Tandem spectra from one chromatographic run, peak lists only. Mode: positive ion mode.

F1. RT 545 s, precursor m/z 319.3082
<mz>319.306 317.112 301.067 279.040 192.159 189.103 127.098</mz>
<RelativeIntensity>1.000 0.086 0.042 0.046 0.026 0.088 0.063</RelativeIntensity>

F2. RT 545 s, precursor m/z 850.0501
<mz>850.058 811.398 809.009 807.998 807.786 695.951 686.439 675.980 675.935 664.416 655.923 635.965 608.397 607.387 594.553 593.551 563.919 552.508 545.962 495.258 412.929 411.948 391.934 381.014 377.240 358.936 319.912 299.934 288.973 266.999 265.009 261.891 194.991 184.157 167.130 149.950</mz>
<RelativeIntensity>0.493 0.066 0.246 1.000 0.073 0.102 0.079 0.076 0.066 0.084 0.084 0.094 0.087 0.076 0.068 0.073 0.063 0.129 0.076 0.170 0.102 0.104 0.064 0.074 0.106 0.071 0.132 0.109 0.102 0.084 0.063 0.073 0.063 0.109 0.063 0.087</RelativeIntensity>

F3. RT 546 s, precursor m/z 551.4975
<mz>551.503 545.835 543.319 537.491 462.729 453.179 363.361 355.072 341.305 333.287 313.260 312.109 309.249 302.262 299.318 299.256 208.205 176.125 152.150 138.136 137.135 109.106 97.103 95.090 91.045</mz>
<RelativeIntensity>1.000 0.051 0.016 0.239 0.064 0.041 0.033 0.036 0.038 0.028 0.135 0.042 0.040 0.025 0.056 0.227 0.072 0.035 0.056 0.027 0.029 0.066 0.158 0.040 0.097</RelativeIntensity>

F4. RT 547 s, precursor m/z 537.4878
<mz>537.492 534.588 534.534 378.929 371.063 332.314 331.105 326.944 287.865 286.018 284.297 282.277 265.109 239.233 221.196 185.151 173.127 159.999 112.119 98.108 95.088</mz>
<RelativeIntensity>1.000 0.031 0.076 0.036 0.062 0.033 0.030 0.049 0.015 0.044 0.059 0.122 0.053 0.089 0.015 0.034 0.046 0.044 0.059 0.092 0.069</RelativeIntensity>

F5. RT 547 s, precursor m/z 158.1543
<mz>158.157 116.109</mz>
<RelativeIntensity>1.000 0.119</RelativeIntensity>

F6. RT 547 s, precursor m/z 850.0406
<mz>850.037 808.996 808.948 807.999 807.913 807.864 807.487 773.815 694.006 676.011 675.967 635.979 593.560 593.498 583.910 563.959 551.967 551.491 543.976 543.894 541.146 480.016 451.936 411.941 409.954 389.943 368.974 359.950 248.908 238.960 237.947 228.909 203.120 187.085 185.158 176.994</mz>
<RelativeIntensity>0.451 0.084 0.134 1.000 0.134 0.083 0.054 0.069 0.069 0.057 0.110 0.102 0.105 0.069 0.128 0.107 0.077 0.071 0.053 0.062 0.059 0.056 0.062 0.066 0.074 0.050 0.054 0.072 0.054 0.092 0.054 0.090 0.068 0.065 0.111 0.104</RelativeIntensity>

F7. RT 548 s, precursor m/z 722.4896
<mz>685.411 665.463 664.462 663.453 647.386 608.420 608.356 607.398 607.358 607.285 553.514 552.510 552.426 552.312 551.502 551.421 551.333 496.263 495.265 440.201 439.861 439.196 435.248 384.124 383.140 383.112 328.079 328.053 327.269 327.084 299.254 253.253 251.047 151.158 111.117 109.099</mz>
<RelativeIntensity>0.060 0.052 0.200 0.500 0.058 0.062 0.067 0.261 0.084 0.034 0.040 0.145 0.038 0.066 1.000 0.079 0.283 0.104 0.255 0.086 0.036 0.253 0.050 0.038 0.212 0.074 0.038 0.035 0.036 0.120 0.066 0.034 0.046 0.041 0.041 0.041</RelativeIntensity>

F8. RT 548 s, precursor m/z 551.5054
<mz>551.500 537.491 537.415 478.376 450.016 313.277 313.140 299.246 271.227 229.133 225.207 212.211 151.158 109.098 95.085</mz>
<RelativeIntensity>1.000 0.260 0.043 0.106 0.079 0.097 0.058 0.072 0.085 0.075 0.120 0.128 0.091 0.067 0.157</RelativeIntensity>

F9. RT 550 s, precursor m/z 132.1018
<mz>132.101 86.097</mz>
<RelativeIntensity>1.000 0.322</RelativeIntensity>

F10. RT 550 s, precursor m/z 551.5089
<mz>551.509 494.388 481.435 458.678 455.087 454.403 431.377 399.362 377.070 365.162 325.176 305.126 298.353 263.107 208.904 207.200 179.168 171.083 151.146 111.120 109.099 89.062</mz>
<RelativeIntensity>1.000 0.105 0.050 0.043 0.067 0.071 0.061 0.032 0.073 0.059 0.085 0.050 0.065 0.052 0.082 0.097 0.093 0.087 0.082 0.070 0.097 0.058</RelativeIntensity>

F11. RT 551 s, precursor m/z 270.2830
<mz>211.143</mz>
<RelativeIntensity>1.000</RelativeIntensity>

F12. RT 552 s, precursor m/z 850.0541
<mz>809.022 808.937 808.459 807.999 802.162 675.969 594.128 563.965 543.966 471.025 451.889 445.123 430.052 414.974 410.991 388.996 372.093 371.107 371.063 359.944 359.034 358.658 355.073 344.978 337.923 328.906 319.934 307.995 299.258 297.074 261.073 228.885 184.118 164.951 151.145 117.092</mz>
<RelativeIntensity>0.129 0.112 0.088 1.000 0.079 0.155 0.086 0.074 0.083 0.095 0.114 0.107 0.114 0.086 0.103 0.097 0.109 0.195 0.086 0.107 0.084 0.112 0.183 0.121 0.088 0.116 0.112 0.076 0.078 0.102 0.083 0.071 0.091 0.081 0.084 0.084</RelativeIntensity>

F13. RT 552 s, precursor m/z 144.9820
<mz>144.979 122.967 121.965 86.082</mz>
<RelativeIntensity>0.873 0.118 1.000 0.032</RelativeIntensity>

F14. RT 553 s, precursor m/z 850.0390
<mz>850.047 808.994 808.929 808.005 807.894 677.010 675.981 619.556 595.021 563.964 551.505 544.361 543.959 453.132 451.947 429.952 414.955 412.936 373.092 359.956 355.069 348.976 341.959 318.887 311.818 307.942 299.932 285.017 262.140 259.120 258.968 251.931 240.002 203.102 175.989 126.075</mz>
<RelativeIntensity>0.496 0.220 0.076 1.000 0.125 0.091 0.177 0.077 0.066 0.088 0.130 0.106 0.071 0.077 0.092 0.066 0.068 0.080 0.087 0.066 0.081 0.085 0.070 0.071 0.066 0.091 0.080 0.072 0.060 0.060 0.063 0.080 0.084 0.092 0.063 0.088</RelativeIntensity>

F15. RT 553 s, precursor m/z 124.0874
<mz>124.086 124.061</mz>
<RelativeIntensity>1.000 0.143</RelativeIntensity>

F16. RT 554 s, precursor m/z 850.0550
<mz>850.044 810.027 809.001 808.971 808.001 755.743 696.970 675.983 635.983 593.552 564.954 563.892 551.513 544.900 523.968 452.975 446.102 431.946 389.091 371.097 359.939 355.066 350.271 349.258 339.926 299.936 248.920 247.947 247.008 244.919 236.957 234.068 228.901 213.164 210.921 187.090</mz>
<RelativeIntensity>0.526 0.121 0.177 0.248 1.000 0.094 0.138 0.265 0.088 0.090 0.115 0.106 0.104 0.117 0.106 0.123 0.088 0.136 0.104 0.102 0.092 0.169 0.113 0.111 0.104 0.200 0.104 0.163 0.109 0.096 0.134 0.111 0.083 0.163 0.144 0.094</RelativeIntensity>

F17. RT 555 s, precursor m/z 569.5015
<mz>553.492 552.507 551.501 551.333 328.300 328.262 327.292 327.165 300.259 299.257 299.190 243.233 235.240 226.242 151.150</mz>
<RelativeIntensity>0.047 0.232 0.528 0.032 0.188 0.069 0.926 0.033 0.192 1.000 0.048 0.035 0.036 0.034 0.030</RelativeIntensity>

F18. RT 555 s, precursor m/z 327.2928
<mz>327.293 325.115 324.314 233.227 204.856 109.100 95.085 90.058 89.061</mz>
<RelativeIntensity>1.000 0.090 0.053 0.062 0.072 0.091 0.111 0.087 0.053</RelativeIntensity>

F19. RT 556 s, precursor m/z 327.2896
<mz>327.286 311.326 310.244 298.297 279.904 272.264 270.280 268.265 155.081 109.100 96.087 95.083</mz>
<RelativeIntensity>1.000 0.065 0.050 0.095 0.056 0.077 0.088 0.094 0.071 0.098 0.094 0.063</RelativeIntensity>

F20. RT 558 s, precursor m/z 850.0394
<mz>850.034 809.058 809.008 808.968 807.991 788.322 686.439 675.978 655.972 584.748 564.939 544.979 543.946 527.792 523.975 451.956 431.925 390.926 372.952 368.967 360.036 359.941 349.189 329.982 319.928 299.928 293.159 291.937 258.959 247.002 246.924 245.928 237.970 236.964 233.179 155.966</mz>
<RelativeIntensity>0.179 0.077 0.208 0.112 1.000 0.082 0.063 0.117 0.069 0.064 0.068 0.055 0.068 0.068 0.067 0.103 0.098 0.055 0.055 0.054 0.077 0.064 0.063 0.057 0.149 0.113 0.055 0.059 0.120 0.059 0.059 0.064 0.095 0.063 0.090 0.066</RelativeIntensity>

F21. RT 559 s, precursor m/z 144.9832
<mz>144.985 131.962 131.940 121.967 103.957</mz>
<RelativeIntensity>1.000 0.114 0.083 0.475 0.141</RelativeIntensity>

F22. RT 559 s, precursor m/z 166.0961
<mz>166.097 121.079</mz>
<RelativeIntensity>1.000 0.124</RelativeIntensity>

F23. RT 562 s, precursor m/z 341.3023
<mz>341.299 234.236 197.040 128.016</mz>
<RelativeIntensity>1.000 0.170 0.201 0.250</RelativeIntensity>

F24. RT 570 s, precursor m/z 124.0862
<mz>124.087 124.042 123.092</mz>
<RelativeIntensity>1.000 0.112 0.095</RelativeIntensity>

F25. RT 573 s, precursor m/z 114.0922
<mz>114.126 114.091 114.066</mz>
<RelativeIntensity>0.040 1.000 0.122</RelativeIntensity>

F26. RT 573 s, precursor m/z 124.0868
<mz>124.086 115.966 111.112</mz>
<RelativeIntensity>1.000 0.090 0.071</RelativeIntensity>

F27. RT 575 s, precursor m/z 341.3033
<mz>341.304 339.346 321.378 320.038 285.267 211.144 197.041 181.091 111.113 96.086</mz>
<RelativeIntensity>1.000 0.138 0.085 0.082 0.068 0.082 0.099 0.087 0.107 0.101</RelativeIntensity>

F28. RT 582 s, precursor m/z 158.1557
<mz>158.154 135.976</mz>
<RelativeIntensity>1.000 0.206</RelativeIntensity>

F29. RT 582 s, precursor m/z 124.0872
<mz>124.087 115.960</mz>
<RelativeIntensity>1.000 0.077</RelativeIntensity>

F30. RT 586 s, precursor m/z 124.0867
<mz>124.086 123.739 123.092</mz>
<RelativeIntensity>1.000 0.032 0.109</RelativeIntensity>

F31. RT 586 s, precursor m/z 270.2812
<mz>270.280 268.233</mz>
<RelativeIntensity>1.000 0.103</RelativeIntensity>

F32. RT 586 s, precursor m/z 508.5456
<mz>508.548 385.379 298.308 284.307 284.282 282.276 265.191 257.270 256.268 254.249 239.159 226.220 219.216 172.161</mz>
<RelativeIntensity>1.000 0.034 0.025 0.022 0.051 0.034 0.058 0.052 0.187 0.106 0.035 0.056 0.038 0.041</RelativeIntensity>

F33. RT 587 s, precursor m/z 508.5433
<mz>508.546 506.480 505.292 491.476 490.460 481.590 451.430 451.383 434.257 394.373 336.040 326.335 309.255 284.297 284.255 283.287 260.286 260.214 257.259 256.262 256.219 223.113 183.186 158.090 125.135 84.083</mz>
<RelativeIntensity>1.000 0.010 0.007 0.011 0.010 0.006 0.006 0.007 0.017 0.014 0.009 0.013 0.013 0.056 0.010 0.013 0.005 0.005 0.007 0.044 0.009 0.016 0.018 0.016 0.020 0.015</RelativeIntensity>

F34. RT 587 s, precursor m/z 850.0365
<mz>850.033 810.015 809.001 808.936 808.000 807.921 675.946 655.855 583.969 563.974 543.976 451.951 449.052 445.127 432.953 431.939 391.930 380.208 349.974 344.940 320.888 319.935 319.907 290.001 288.002 258.955 233.903 228.924 175.985</mz>
<RelativeIntensity>0.631 0.071 0.211 0.101 1.000 0.259 0.101 0.140 0.256 0.315 0.104 0.125 0.089 0.134 0.155 0.042 0.116 0.104 0.155 0.051 0.077 0.143 0.083 0.161 0.128 0.137 0.098 0.176 0.179</RelativeIntensity>

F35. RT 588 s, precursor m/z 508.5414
<mz>508.541 506.230 492.365 468.500 334.174 326.352 286.276 284.291 282.270 281.296 270.312 256.260 256.213 253.262 240.265 189.160 183.208 111.004</mz>
<RelativeIntensity>1.000 0.009 0.012 0.010 0.008 0.007 0.006 0.027 0.023 0.010 0.016 0.033 0.012 0.010 0.012 0.013 0.017 0.011</RelativeIntensity>

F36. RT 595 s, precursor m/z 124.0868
<mz>124.088 107.057</mz>
<RelativeIntensity>1.000 0.025</RelativeIntensity>

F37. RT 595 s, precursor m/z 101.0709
<mz>101.070 101.048 101.011 100.108</mz>
<RelativeIntensity>1.000 0.112 0.035 0.049</RelativeIntensity>

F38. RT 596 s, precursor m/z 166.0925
<mz>166.095 149.053 125.081 124.090 124.074 124.056 120.074 101.070</mz>
<RelativeIntensity>1.000 0.190 0.300 0.403 0.312 0.186 0.526 0.146</RelativeIntensity>

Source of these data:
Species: Staphylococcus pasteuri
Instrument: maXis
Sample: medium: Tryptic Soy Broth; extract: methanol; setting: healthy human skin isolate; material: bacterial culture supernatant extract
Data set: Staphylococcus healthy skin isolates
Repository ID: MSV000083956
